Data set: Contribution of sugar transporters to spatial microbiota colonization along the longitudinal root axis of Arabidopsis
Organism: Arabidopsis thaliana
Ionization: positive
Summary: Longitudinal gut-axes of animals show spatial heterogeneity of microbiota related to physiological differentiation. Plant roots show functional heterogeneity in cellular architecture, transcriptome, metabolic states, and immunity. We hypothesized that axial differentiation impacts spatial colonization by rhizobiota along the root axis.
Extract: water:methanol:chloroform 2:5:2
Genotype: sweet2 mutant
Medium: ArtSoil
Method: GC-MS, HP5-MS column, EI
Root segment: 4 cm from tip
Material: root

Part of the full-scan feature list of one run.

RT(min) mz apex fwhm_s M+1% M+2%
20.10 72.0 1.9e3 4 - -
20.10 170.0 1.7e3 2 - -
20.10 201.1 8.8e3 2 22 18
20.10 129.0 8.1e3 2 - -
20.10 329.2 5.8e3 2 29 -
20.10 111.1 5.8e3 2 - -
20.10 71.1 5.5e3 3 - -
20.10 83.0 3.9e3 3 - -
20.10 97.1 3.7e3 2 - -
20.10 247.1 3.6e3 2 27 -
20.10 143.0 3.4e3 2 - -
20.10 95.1 3.3e3 2 - -
20.10 109.0 2.5e3 2 - -
20.10 139.0 2.4e3 2 - -
20.10 130.0 2.2e3 3 - -
20.10 215.0 1.9e3 2 - -
20.10 243.0 1.8e3 2 - -
20.10 171.0 1.7e3 2 - -
20.10 118.0 1.4e3 4 - -
20.10 110.0 1.4e3 2 - -
20.10 238.1 1.2e3 2 - -
20.10 230.0 1.2e3 2 - -
20.10 319.0 1.2e3 3 - -
20.10 245.0 1.2e3 5 - -
20.11 117.0 6.6e3 3 - -
20.11 218.1 4.5e3 2 - -
20.11 132.0 4.4e3 3 - -
20.11 157.0 2.9e3 2 - -
20.11 156.1 2.7e3 3 - -
20.11 113.0 2.6e3 3 - -
20.11 189.0 2.5e3 2 - -
20.11 173.0 2.3e3 2 - -
20.11 297.2 2.2e3 2 31 -
20.11 271.1 2.0e3 2 - -
20.11 67.0 2.0e3 6 - -
20.11 386.3 2.0e3 2 - -
20.11 332.1 1.5e3 4 - -
20.11 312.3 1.2e3 2 - -
20.11 361.1 5.9e3 2 - -
20.11 185.1 4.6e3 2 21 16
20.11 85.1 3.8e3 3 - -
20.11 421.1 3.5e3 2 31 19
20.11 112.1 2.9e3 2 - -
20.11 362.1 2.5e3 2 - -
20.11 99.0 2.4e3 3 - -
20.11 219.0 2.3e3 2 - -
20.11 123.0 1.7e3 2 - -
20.11 296.1 1.7e3 2 - -
20.11 367.3 1.6e3 2 - -
20.11 305.1 1.4e3 2 - -
20.11 328.1 1.2e3 3 - -
20.13 363.1 1.6e3 3 31 -
20.16 128.0 1.3e3 8 - -
20.33 295.0 1.4e3 2 27 25
20.33 221.0 2.6e3 3 - -
20.44 356.1 1.2e3 2 - -
20.46 399.3 2.1e3 2 32 -
20.51 243.0 1.2e3 2 - -
20.51 271.0 1.2e3 2 - -
20.52 361.1 2.8e3 2 37 -
20.52 242.1 2.6e3 1 - -
20.52 314.1 2.0e3 2 - -
20.53 451.1 2.3e3 2 40 27
20.53 389.0 1.1e3 2 - -
20.54 348.1 2.1e3 2 - -
20.54 259.0 1.1e3 2 - -
20.57 202.1 2.3e3 5 - -
20.57 111.1 1.8e3 2 - -
20.57 71.1 8.0e3 2 - -
20.57 113.1 5.2e3 2 14 -
20.57 98.1 3.9e3 2 - -
20.57 203.1 3.0e3 2 - -
20.57 121.0 2.0e3 1 - -
20.57 125.1 1.9e3 2 - -
20.57 82.0 1.8e3 3 - -
20.57 158.0 1.8e3 2 - -
20.57 268.0 1.5e3 3 - -
20.57 95.0 1.4e3 6 - -
20.57 70.1 9.5e3 2 - -
20.57 112.1 9.2e3 2 - -
20.57 83.1 4.9e3 2 - -
20.57 84.1 3.8e3 2 - -
20.57 143.1 3.2e3 2 - -
20.57 139.0 2.6e3 2 - -
20.57 297.2 2.3e3 1 34 -
20.57 157.0 2.0e3 4 - -
20.57 184.0 1.9e3 1 - -
20.57 315.1 1.4e3 2 30 -
20.58 166.0 2.0e3 2 - -
20.58 361.2 6.1e3 2 34 16
20.58 116.0 2.0e3 2 - -
20.59 161.0 1.4e3 2 - -
20.66 206.1 2.3e3 2 - -
20.66 205.1 5.1e3 2 - -
20.66 218.1 3.5e3 2 - -
20.66 243.1 1.9e3 2 - -
20.66 319.1 1.8e3 2 30 19
20.66 494.2 1.6e3 2 44 -
20.66 160.0 1.3e3 2 - -
20.67 271.0 2.4e3 2 28 23
